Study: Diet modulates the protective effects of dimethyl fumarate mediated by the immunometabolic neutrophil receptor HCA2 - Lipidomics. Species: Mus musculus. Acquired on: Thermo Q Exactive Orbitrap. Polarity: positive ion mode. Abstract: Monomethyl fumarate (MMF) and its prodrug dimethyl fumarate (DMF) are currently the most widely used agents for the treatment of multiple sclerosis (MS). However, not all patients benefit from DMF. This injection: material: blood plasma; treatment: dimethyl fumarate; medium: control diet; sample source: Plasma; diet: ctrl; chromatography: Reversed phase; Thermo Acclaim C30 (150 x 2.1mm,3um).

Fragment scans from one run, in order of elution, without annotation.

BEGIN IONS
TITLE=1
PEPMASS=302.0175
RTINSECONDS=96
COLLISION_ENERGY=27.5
91.9511 2
112.0999 3
158.0606 8
201.0663 2
227.1186 100
270.1245 93
END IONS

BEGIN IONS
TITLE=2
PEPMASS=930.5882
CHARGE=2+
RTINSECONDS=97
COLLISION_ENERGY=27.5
133.0858 100
154.1671 29
188.6887 30
224.5017 34
243.8578 35
279.2354 42
323.2599 35
498.2907 50
1012.1357 46
1136.9426 53
END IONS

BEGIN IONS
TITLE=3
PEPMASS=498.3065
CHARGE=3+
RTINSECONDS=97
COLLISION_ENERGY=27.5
104.1075 100
121.4522 50
218.6511 53
251.0369 47
635.9191 52
END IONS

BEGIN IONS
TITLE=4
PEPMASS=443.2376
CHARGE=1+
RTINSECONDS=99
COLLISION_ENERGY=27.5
91.9479 10
91.9528 17
188.2300 10
201.0438 8
443.2423 100
END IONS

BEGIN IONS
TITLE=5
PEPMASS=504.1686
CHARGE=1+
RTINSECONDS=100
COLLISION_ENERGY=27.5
91.9487 2
125.0158 9
146.0605 74
175.0878 6
179.0630 8
203.1187 10
207.0586 2
238.1010 6
267.0805 100
298.1237 5
END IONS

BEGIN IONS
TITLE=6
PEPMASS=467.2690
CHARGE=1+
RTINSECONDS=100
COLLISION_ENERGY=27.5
51.9190 6
70.1023 3
73.0065 2
91.9511 3
216.9306 3
222.7681 3
259.2494 3
467.2740 100
END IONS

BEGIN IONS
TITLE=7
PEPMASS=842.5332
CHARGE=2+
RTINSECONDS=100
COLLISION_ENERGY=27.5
133.0858 100
177.1125 52
177.4076 22
208.1257 23
223.4237 26
231.0238 30
323.2583 44
324.8659 33
926.5110 42
1402.4465 46
END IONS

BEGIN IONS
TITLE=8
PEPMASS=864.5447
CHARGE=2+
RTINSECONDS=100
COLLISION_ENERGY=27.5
133.0859 100
177.1125 44
292.1538 29
297.1270 29
299.7637 30
300.3804 26
323.2590 28
486.3706 39
498.9362 34
567.7231 36
END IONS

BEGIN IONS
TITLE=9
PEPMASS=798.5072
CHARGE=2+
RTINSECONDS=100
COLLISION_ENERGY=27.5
133.0860 100
177.1130 39
200.4798 29
286.3044 31
332.1054 34
462.3221 34
491.8853 35
1023.9981 43
1088.8236 45
1378.7119 46
END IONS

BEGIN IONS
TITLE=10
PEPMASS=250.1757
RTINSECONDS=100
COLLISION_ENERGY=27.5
61.9287 1
91.9527 6
105.8988 1
186.8221 1
209.0555 3
250.1786 100
END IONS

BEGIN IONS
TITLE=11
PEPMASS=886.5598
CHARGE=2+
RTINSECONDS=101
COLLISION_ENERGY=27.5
133.0860 100
177.1133 30
304.2189 25
436.6945 36
488.5999 36
1546.1888 41
1642.9943 40
END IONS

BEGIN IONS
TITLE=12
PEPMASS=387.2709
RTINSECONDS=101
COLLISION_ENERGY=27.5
57.9707 43
85.1016 67
89.0691 64
91.9511 100
113.0966 57
126.8446 50
138.8810 45
139.1123 91
277.2166 59
END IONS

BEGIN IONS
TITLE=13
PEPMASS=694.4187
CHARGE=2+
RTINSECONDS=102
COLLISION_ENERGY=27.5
111.0451 19
133.0868 100
168.8057 17
177.1132 40
193.0592 18
513.6130 19
694.4203 25
1287.8982 23
END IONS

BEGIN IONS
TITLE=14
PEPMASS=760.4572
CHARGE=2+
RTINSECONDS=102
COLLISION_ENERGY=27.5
113.0601 8
128.7499 8
133.0863 100
155.0724 8
177.1128 22
187.3098 8
282.5414 9
353.0320 9
946.6825 9
994.2722 9
END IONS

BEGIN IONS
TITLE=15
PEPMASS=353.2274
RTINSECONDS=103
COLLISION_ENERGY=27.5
91.9534 3
108.2934 1
353.2308 100
END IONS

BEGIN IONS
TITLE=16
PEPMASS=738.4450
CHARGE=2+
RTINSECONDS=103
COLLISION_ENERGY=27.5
106.3599 9
111.0454 10
133.0864 100
175.0972 9
177.1127 26
192.2441 10
220.7482 10
283.1763 10
814.1806 10
989.6871 10
END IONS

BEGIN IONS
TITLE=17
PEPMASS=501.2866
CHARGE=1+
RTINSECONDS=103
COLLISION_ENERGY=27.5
91.9531 36
98.8587 10
133.0619 13
145.8781 15
153.0294 13
219.1755 69
265.1144 12
283.1228 38
393.2283 13
501.2919 100
END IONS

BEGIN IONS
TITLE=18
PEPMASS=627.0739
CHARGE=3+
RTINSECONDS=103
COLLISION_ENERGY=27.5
152.1054 63
158.4556 53
164.0595 64
197.6577 68
214.7303 68
298.0444 72
459.1871 87
588.2906 100
674.9334 96
768.0054 90
END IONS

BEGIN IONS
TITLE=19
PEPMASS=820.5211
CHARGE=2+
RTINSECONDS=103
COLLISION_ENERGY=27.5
133.0864 100
168.1816 22
514.7800 33
523.4898 40
698.5215 39
941.9186 37
1486.7288 59
END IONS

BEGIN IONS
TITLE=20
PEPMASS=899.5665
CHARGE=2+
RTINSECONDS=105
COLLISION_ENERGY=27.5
133.0859 100
166.5656 44
245.4391 40
343.3692 45
344.1326 44
353.1205 47
409.7847 51
697.8575 62
744.7037 60
1567.3312 75
END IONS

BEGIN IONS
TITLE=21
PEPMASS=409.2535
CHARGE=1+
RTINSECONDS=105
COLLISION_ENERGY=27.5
297.1323 1
409.2575 100
END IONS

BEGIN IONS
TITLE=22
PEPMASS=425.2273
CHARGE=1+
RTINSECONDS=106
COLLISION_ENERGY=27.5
91.9484 11
91.9538 18
152.9285 7
255.1436 8
289.7763 8
425.2308 100
END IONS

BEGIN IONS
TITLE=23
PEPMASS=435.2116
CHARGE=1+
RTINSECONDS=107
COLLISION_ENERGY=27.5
60.9899 35
91.9511 100
END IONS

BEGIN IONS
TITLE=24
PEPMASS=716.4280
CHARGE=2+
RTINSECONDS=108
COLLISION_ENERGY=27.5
104.7646 15
125.8294 15
133.0862 100
177.1127 35
180.6341 15
241.8462 14
495.9529 20
725.4406 17
1163.1239 18
END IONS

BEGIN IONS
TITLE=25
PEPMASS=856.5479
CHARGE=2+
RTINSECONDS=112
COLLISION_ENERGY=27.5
133.0857 100
133.0941 20
157.3084 20
177.1127 41
214.1683 22
251.6223 24
307.2640 57
671.6926 32
754.0469 32
1601.4861 38
END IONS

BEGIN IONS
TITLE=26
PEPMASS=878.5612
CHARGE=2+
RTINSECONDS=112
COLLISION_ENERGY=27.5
133.0859 100
149.6347 23
171.1863 23
175.0528 23
227.7100 24
241.6713 24
241.7143 26
307.2636 58
323.2603 49
396.3754 38
END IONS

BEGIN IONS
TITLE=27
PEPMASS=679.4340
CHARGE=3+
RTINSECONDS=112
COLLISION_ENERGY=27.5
143.5061 3
155.3190 3
170.5159 3
179.1945 4
179.2332 3
337.1447 4
531.0196 5
587.2426 5
612.3035 5
679.4422 100
END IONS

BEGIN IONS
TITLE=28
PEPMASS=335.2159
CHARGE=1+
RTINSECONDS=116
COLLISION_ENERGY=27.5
91.9510 1
221.1423 1
335.2203 100
END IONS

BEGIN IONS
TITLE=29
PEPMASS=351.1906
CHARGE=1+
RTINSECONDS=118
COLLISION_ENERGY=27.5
91.9520 100
94.5167 50
184.4769 48
195.4033 58
285.1991 54
END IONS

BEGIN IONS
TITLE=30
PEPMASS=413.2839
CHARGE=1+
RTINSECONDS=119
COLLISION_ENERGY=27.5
177.9128 1
237.1064 1
261.1098 1
413.2888 100
END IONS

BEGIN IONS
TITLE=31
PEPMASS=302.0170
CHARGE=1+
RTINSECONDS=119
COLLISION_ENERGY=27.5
58.9404 12
91.9477 25
91.9540 45
112.1000 100
164.1548 14
END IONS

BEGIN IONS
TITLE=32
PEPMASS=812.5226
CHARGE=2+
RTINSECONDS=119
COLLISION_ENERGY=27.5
133.0857 100
307.2638 71
380.2340 28
595.0323 30
703.3034 34
941.7103 30
1147.2584 33
1185.4739 37
1320.7579 40
1526.1233 35
END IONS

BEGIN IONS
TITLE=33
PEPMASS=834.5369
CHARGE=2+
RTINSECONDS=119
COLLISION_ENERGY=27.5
133.0862 100
134.4622 15
137.0595 20
137.7204 14
177.1125 21
192.2472 17
247.4245 18
278.9350 20
307.2641 42
1259.3632 27
END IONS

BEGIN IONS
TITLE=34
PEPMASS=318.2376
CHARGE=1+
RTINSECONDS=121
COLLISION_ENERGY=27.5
59.0554 3
70.9889 4
91.9509 8
254.1454 4
284.8919 5
318.2414 100
END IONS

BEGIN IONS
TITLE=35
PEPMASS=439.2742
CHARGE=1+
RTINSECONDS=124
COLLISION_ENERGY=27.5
91.9534 1
219.1750 100
221.1113 28
439.2791 10
END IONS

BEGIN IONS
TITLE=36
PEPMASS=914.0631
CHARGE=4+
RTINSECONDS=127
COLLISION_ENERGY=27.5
281.2482 49
307.2654 85
309.2800 100
371.2351 50
928.5710 69
1508.4337 62
2680.1992 66
END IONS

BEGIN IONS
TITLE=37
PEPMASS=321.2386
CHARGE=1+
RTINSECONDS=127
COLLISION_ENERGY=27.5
75.0562 4
91.9501 18
219.1391 12
239.8713 5
251.1647 16
289.2170 13
321.2414 100
END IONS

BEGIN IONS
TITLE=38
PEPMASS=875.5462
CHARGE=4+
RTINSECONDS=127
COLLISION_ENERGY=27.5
281.2473 100
309.2808 57
508.9644 62
953.1335 58
1404.1188 67
END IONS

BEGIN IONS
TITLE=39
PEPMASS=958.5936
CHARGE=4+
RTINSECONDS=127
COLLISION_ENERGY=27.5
309.2807 100
327.2021 49
354.3088 39
445.2422 45
454.7557 41
673.4404 49
1225.0388 54
1400.3890 57
1592.8201 81
1593.2090 75
END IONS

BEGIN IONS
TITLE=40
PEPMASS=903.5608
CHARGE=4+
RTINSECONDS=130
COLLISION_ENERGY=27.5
268.2872 50
307.1986 52
309.2794 100
327.2041 53
363.6222 49
415.7033 51
462.7056 52
609.4793 60
3352.7222 94
END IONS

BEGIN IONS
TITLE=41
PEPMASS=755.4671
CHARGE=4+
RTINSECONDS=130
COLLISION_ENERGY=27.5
280.3461 5
303.1187 5
365.9038 6
378.1737 4
755.4733 100
1696.6689 7
END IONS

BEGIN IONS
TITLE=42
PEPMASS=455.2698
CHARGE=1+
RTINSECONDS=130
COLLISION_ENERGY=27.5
120.0812 25
219.1751 100
237.1062 18
455.2732 9
END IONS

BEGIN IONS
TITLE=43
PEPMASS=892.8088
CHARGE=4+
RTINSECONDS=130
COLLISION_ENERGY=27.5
295.1782 28
309.2794 100
323.2602 29
327.2047 28
371.2320 31
403.1546 27
451.2619 29
1204.2325 38
2185.4124 42
2515.1746 43
END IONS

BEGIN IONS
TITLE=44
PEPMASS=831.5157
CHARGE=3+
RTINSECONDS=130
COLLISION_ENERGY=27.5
177.1125 83
281.2470 85
307.2618 59
399.1823 81
420.8329 70
549.9208 77
584.6831 74
1922.4666 100
END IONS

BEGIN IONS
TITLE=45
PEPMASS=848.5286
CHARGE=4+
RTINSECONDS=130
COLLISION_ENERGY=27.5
283.2631 42
287.9261 40
307.2646 68
309.2789 100
371.2271 60
1377.0337 51
2035.6323 59
2236.8108 69
2617.7036 69
2998.7415 59
END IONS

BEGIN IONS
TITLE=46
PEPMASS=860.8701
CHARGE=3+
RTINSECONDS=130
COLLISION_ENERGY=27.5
177.1116 73
281.2490 100
309.2806 60
547.5197 56
579.6303 56
731.9725 58
811.8190 64
941.1581 58
1484.8519 57
1727.4226 69
END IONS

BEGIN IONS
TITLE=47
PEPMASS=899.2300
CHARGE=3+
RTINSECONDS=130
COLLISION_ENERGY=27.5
215.2646 33
242.5898 34
290.2634 34
291.3653 43
309.2792 100
409.1735 38
792.7085 50
834.3635 49
2086.0662 67
END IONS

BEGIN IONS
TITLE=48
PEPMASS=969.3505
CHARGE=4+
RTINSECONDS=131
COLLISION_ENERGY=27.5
304.4774 69
390.7715 76
538.9296 83
927.8184 100
1470.3639 100
END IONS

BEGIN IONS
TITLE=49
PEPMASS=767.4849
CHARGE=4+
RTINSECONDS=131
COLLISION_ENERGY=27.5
281.2497 50
307.2639 48
309.2801 100
423.6879 42
534.8943 42
615.9111 49
700.3863 53
1181.7600 53
2186.8101 53
2208.2529 70
END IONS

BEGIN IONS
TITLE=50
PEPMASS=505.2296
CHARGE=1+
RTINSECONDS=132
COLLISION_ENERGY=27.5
52.0632 25
91.9490 52
91.9539 58
146.9828 76
185.8375 33
323.8942 38
408.9671 42
505.2350 100
END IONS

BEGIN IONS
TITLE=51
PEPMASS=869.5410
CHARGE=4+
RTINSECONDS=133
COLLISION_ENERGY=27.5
239.1523 43
265.5364 50
307.2660 100
309.2813 73
335.3061 43
546.9684 53
750.9840 61
1829.7001 59
2693.1331 63
3414.2224 92
END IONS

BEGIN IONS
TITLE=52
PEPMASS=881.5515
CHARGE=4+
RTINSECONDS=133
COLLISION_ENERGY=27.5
307.2661 50
309.2806 100
510.2666 45
1565.3660 44
1644.0906 48
2088.9609 42
2273.5696 47
2317.2061 42
2409.2793 48
2667.8127 48
END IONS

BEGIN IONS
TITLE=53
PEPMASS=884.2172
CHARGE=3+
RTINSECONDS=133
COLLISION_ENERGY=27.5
281.2495 44
283.1788 42
307.2633 68
309.2797 100
331.1722 43
584.5115 43
710.9820 48
1248.6583 52
1355.6676 52
2147.0215 58
END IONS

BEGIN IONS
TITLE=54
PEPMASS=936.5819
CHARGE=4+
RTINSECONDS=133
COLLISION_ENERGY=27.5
283.1773 42
308.1850 38
309.2801 100
371.2294 66
399.5610 41
777.2199 61
796.1052 47
809.5663 52
2980.6724 54
END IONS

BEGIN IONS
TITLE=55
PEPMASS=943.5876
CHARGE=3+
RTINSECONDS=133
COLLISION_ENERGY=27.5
309.2794 100
382.3712 42
458.0501 40
469.6578 39
501.0171 39
524.5181 51
720.6274 44
771.2027 45
809.9195 46
END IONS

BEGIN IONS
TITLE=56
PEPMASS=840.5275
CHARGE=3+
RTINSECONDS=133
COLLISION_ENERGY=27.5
177.1126 29
239.1457 16
281.2497 16
307.2643 22
309.2809 100
508.4261 24
643.7612 18
778.3043 19
913.3224 24
1220.0012 20
END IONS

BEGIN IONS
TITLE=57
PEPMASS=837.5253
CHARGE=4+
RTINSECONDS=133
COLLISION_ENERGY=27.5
260.8210 60
283.1754 75
295.3581 56
309.2805 94
500.8118 82
824.0015 88
904.7877 100
1630.0626 90
END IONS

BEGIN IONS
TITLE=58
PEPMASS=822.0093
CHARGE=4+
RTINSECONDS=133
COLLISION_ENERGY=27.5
307.2631 73
309.2795 100
312.8503 44
415.2529 58
622.2805 57
973.6492 63
1276.4983 56
1865.7808 76
2349.5803 65
3156.4299 98
END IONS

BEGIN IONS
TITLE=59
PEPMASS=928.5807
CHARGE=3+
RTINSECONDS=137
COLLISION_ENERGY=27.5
307.2632 47
309.2798 100
421.8012 27
1460.1718 38
END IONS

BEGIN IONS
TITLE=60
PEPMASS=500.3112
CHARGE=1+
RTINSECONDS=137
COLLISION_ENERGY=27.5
86.0967 50
91.9503 37
125.0006 15
163.0170 12
181.0274 12
278.1813 9
369.7165 9
441.2418 15
500.3156 100
END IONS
